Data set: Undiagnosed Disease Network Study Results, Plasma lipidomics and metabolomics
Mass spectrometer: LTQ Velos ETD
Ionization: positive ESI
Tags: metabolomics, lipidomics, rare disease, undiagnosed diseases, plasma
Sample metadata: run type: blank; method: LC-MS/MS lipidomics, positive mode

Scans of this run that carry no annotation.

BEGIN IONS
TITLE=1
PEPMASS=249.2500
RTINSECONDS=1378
118.0949 26
132.1370 100
231.1349 11
END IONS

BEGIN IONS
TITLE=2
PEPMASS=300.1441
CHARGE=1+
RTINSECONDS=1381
199.0992 28
200.1154 12
226.2692 9
240.1601 13
254.2514 10
258.2643 6
264.3174 6
265.2095 10
282.2174 53
283.1602 100
END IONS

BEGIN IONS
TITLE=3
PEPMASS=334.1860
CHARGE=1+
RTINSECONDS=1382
97.1193 27
113.1482 22
115.1553 17
131.0389 14
167.1671 17
169.1647 18
215.0981 38
299.2589 20
316.2375 72
317.1887 100
END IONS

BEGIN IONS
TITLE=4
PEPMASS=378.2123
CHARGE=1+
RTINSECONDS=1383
97.1082 16
99.1116 28
157.0232 29
195.2118 16
248.2523 23
318.1630 36
343.2508 22
359.3406 22
360.2719 100
361.2467 82
END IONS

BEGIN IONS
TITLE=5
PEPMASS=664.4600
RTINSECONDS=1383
309.2788 25
311.2943 26
495.2659 26
496.2692 67
551.3286 24
552.3322 100
607.3912 5
608.3948 56
647.5464 9
664.4586 11
END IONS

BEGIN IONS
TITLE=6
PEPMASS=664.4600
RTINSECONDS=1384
309.3157 5
311.3275 6
551.4163 6
552.3807 18
607.5903 20
608.4421 100
646.6731 6
647.5939 5
END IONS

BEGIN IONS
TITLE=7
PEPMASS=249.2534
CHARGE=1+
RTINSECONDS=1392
118.0986 27
132.1285 100
231.1536 11
END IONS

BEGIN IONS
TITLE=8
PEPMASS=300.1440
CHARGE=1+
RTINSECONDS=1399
169.1295 8
199.0875 26
200.1562 22
240.1004 13
254.1980 10
258.2605 10
264.3099 7
281.3089 11
282.2014 61
283.1832 100
END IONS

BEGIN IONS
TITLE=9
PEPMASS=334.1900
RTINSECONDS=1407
97.1180 21
101.1222 20
115.1183 23
149.0376 22
157.1515 22
203.2477 24
215.2622 63
299.2209 35
316.1894 100
317.1678 78
END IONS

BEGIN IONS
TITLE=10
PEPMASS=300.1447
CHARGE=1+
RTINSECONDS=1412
199.0732 33
200.1949 19
240.2415 12
241.2069 6
244.2063 5
254.2233 10
258.1096 7
264.3263 6
282.1704 56
283.1430 100
END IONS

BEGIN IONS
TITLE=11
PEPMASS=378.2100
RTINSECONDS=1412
95.0864 61
97.0641 61
99.0440 99
109.1018 52
138.0930 55
277.1196 86
318.0192 100
321.1403 56
359.2557 51
360.1089 62
END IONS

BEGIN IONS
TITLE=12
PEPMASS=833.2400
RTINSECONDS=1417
267.0386 9
281.0228 20
282.0274 12
355.0697 100
356.0475 74
429.0810 10
430.0920 11
503.1348 12
504.1391 16
815.6974 17
END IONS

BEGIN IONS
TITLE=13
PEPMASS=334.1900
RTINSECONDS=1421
97.1238 34
123.1274 13
149.1604 15
157.1458 15
169.1224 20
215.1007 31
274.2393 13
299.2019 32
316.2666 68
317.1538 100
END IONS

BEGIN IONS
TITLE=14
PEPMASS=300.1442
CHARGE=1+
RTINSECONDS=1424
169.1983 8
199.1712 20
200.1554 27
240.2276 22
241.8495 6
244.1530 6
254.2194 17
256.2244 6
282.2386 50
283.1544 100
END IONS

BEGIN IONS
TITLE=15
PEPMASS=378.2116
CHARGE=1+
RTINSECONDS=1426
97.0650 45
99.0438 53
115.0749 34
149.0609 31
199.1331 37
257.9938 37
277.1216 37
318.2014 39
360.1116 100
360.3002 59
END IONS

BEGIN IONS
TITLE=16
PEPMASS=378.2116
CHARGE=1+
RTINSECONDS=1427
97.1209 19
115.0647 26
141.1318 20
157.1473 25
195.1818 18
248.2325 16
318.2878 25
342.9373 43
360.2963 100
361.2254 80
END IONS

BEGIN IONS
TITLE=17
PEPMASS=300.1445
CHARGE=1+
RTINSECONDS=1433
199.0302 36
200.1457 20
212.0248 6
240.1503 12
254.2206 10
258.0889 11
264.2385 8
281.2824 8
282.1588 58
283.1231 100
END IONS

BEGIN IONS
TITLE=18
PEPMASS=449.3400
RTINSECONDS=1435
141.1880 22
239.1783 14
290.1751 15
291.1666 21
335.1905 38
389.3428 19
391.3079 14
413.4413 14
431.3498 100
432.2675 22
END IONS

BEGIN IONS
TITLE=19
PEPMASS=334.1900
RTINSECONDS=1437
99.1166 19
109.1171 20
115.1517 22
141.1061 16
149.1471 17
157.1426 21
215.1475 51
299.2331 29
316.2251 100
317.2923 96
END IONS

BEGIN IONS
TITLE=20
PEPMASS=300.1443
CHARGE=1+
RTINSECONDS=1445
199.1248 33
200.1725 26
239.2640 6
240.1917 19
254.3154 10
258.1257 15
259.0903 6
264.2760 11
265.2766 10
283.1896 100
END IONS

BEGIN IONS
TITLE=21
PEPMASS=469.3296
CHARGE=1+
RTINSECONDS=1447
213.1039 13
329.2059 39
339.1761 11
381.1796 7
409.3267 23
423.3782 8
427.3961 7
450.4321 9
451.3874 100
452.4607 48
END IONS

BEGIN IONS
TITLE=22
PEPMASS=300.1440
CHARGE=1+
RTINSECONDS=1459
199.0844 35
200.0645 21
237.2652 8
240.2179 9
241.1785 7
254.1395 8
258.1716 6
265.1592 12
282.1552 55
283.1869 100
END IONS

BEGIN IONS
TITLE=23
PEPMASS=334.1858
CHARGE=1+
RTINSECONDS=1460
97.1229 21
99.0636 18
113.0701 14
169.0748 25
171.0786 14
215.0874 37
274.1967 22
299.2386 17
316.2158 60
317.2025 100
END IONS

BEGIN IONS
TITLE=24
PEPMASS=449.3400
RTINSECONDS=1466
141.0658 18
239.2116 16
290.1795 17
291.2071 20
335.1390 30
361.3757 14
389.2958 31
430.6806 18
431.4287 100
432.3209 27
END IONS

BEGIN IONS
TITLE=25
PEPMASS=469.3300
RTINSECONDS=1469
213.1092 11
329.1694 41
339.2399 10
381.2164 7
409.2679 23
411.1872 6
427.2188 9
450.4372 16
451.3321 100
452.3278 43
END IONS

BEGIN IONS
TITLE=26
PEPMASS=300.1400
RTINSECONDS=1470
199.0537 53
200.0750 32
236.9426 8
240.1622 17
244.2110 9
254.2625 10
258.2062 16
265.1779 8
282.2408 83
283.1393 100
END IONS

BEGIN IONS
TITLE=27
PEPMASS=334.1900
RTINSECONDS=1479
109.0225 12
113.1350 11
115.0972 15
157.1462 16
169.2040 20
171.2226 16
271.1955 11
299.1894 27
316.3029 100
317.2366 90
END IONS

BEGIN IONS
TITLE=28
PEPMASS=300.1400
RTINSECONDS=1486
199.0396 38
200.0824 23
240.0219 9
241.1050 8
254.2084 13
258.2233 9
265.1685 7
281.1621 7
282.1421 71
283.1281 100
END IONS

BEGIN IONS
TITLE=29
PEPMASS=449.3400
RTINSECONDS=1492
141.1019 17
290.1795 19
291.1867 22
335.1256 32
389.1407 38
413.2133 16
430.5023 17
431.3090 100
432.2043 24
449.3394 36
END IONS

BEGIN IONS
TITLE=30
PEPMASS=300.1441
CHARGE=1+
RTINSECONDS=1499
199.1819 57
200.1676 28
239.2194 7
240.1364 28
256.2052 7
258.2219 17
265.2502 8
268.2980 10
282.3399 72
283.2360 100
END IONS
